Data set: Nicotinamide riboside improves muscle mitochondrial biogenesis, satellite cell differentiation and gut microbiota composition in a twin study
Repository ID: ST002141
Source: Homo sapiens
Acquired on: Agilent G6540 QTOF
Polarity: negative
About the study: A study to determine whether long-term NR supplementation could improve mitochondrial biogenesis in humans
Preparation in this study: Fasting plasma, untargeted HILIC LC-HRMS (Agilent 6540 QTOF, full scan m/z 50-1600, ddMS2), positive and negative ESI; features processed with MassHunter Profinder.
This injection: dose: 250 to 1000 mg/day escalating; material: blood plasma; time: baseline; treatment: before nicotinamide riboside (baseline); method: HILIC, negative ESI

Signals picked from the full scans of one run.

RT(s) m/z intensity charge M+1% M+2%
7 562.993 1.4e3 - - -
7 464.993 1.2e3 - - -
9 404.997 1.2e3 - - -
12 482.994 1.3e3 - - -
12 404.991 1.2e3 - - -
13 368.990 1.2e3 - - -
13 434.994 1.3e3 - - -
16 537.000 1.3e3 - - -
19 432.992 1.2e3 - - -
22 420.992 1.2e3 - - -
24 1597.330 1.0e4 1 50 -
24 1205.246 1.4e3 - - -
25 957.206 8.9e4 1 29 -
25 1021.219 7.4e4 1 32 6
25 1085.231 5.9e4 1 33 6
25 1149.243 4.7e4 1 35 7
25 1213.256 3.9e4 1 38 9
25 1277.268 3.3e4 1 38 -
25 1341.281 2.7e4 1 42 10
25 1405.292 2.0e4 1 51 14
25 1469.306 1.5e4 1 49 13
25 1533.319 1.2e4 1 56 15
25 1063.227 6.2e3 - - -
25 1127.242 4.9e3 - - -
25 955.187 4.8e3 - - -
25 1191.256 4.3e3 - - -
25 985.235 3.9e3 - - -
25 1255.269 3.4e3 - - -
25 1319.278 3.4e3 - - -
25 1083.212 3.4e3 - - -
25 1147.227 2.9e3 - - -
25 1383.295 2.5e3 - - -
25 1447.304 1.9e3 - - -
25 256.987 1.5e3 - - -
26 701.156 1.6e5 1 21 -
26 765.168 1.5e5 1 23 3
26 829.181 1.3e5 1 26 4
26 637.143 1.2e5 1 21 -
26 893.193 1.0e5 1 28 4
26 573.130 5.9e4 1 19 -
26 807.180 1.3e4 - - -
26 679.154 1.2e4 1 30 -
26 743.168 1.2e4 - - -
26 615.141 1.1e4 - - -
26 871.193 9.6e3 - - -
26 935.205 8.0e3 - - -
26 509.117 7.7e3 - - -
26 1175.776 7.5e3 1 90 35
26 999.220 6.2e3 - - -
26 793.197 6.2e3 - - -
26 857.210 5.1e3 - - -
26 763.152 5.1e3 - - -
26 827.165 4.8e3 - - -
26 921.222 4.4e3 - - -
26 1019.202 3.7e3 - - -
26 464.999 1.9e3 - - -
26 551.127 6.6e3 - - -
26 499.000 2.0e3 - - -
26 452.997 1.8e3 - - -
26 489.000 1.8e3 - - -
26 423.004 1.7e3 - - -
26 673.000 1.5e3 - - -
26 274.995 1.4e3 - - -
26 494.997 1.4e3 - - -
26 627.001 1.2e3 - - -
27 583.256 1.6e5 1 36 7
27 595.493 2.2e4 - - -
27 593.478 2.0e4 - - -
27 591.462 7.8e3 - - -
27 440.997 2.1e3 - - -
27 259.001 2.1e3 - - -
27 418.994 1.9e3 - - -
27 366.997 1.8e3 - - -
27 399.001 1.6e3 - - -
27 468.995 1.6e3 - - -
27 394.989 1.5e3 - - -
27 304.995 1.5e3 - - -
27 631.000 1.5e3 - - -
27 392.995 1.4e3 - - -
27 130.993 1.4e3 - - -
27 497.000 1.4e3 - - -
27 590.999 1.4e3 - - -
27 502.997 1.4e3 - - -
27 373.000 1.3e3 - - -
27 180.990 1.3e3 - - -
27 859.007 1.3e3 - - -
27 723.004 1.3e3 - - -
27 510.999 1.3e3 - - -
27 389.005 1.3e3 - - -
27 584.998 1.3e3 - - -
27 747.004 1.3e3 - - -
27 333.001 1.3e3 - - -
27 338.997 1.3e3 - - -
27 709.002 1.2e3 - - -
27 284.997 1.2e3 - - -
27 705.003 1.2e3 - - -
27 685.003 1.2e3 - - -
28 466.998 2.0e3 - - -
28 302.990 1.9e3 - - -
28 473.002 1.9e3 - - -
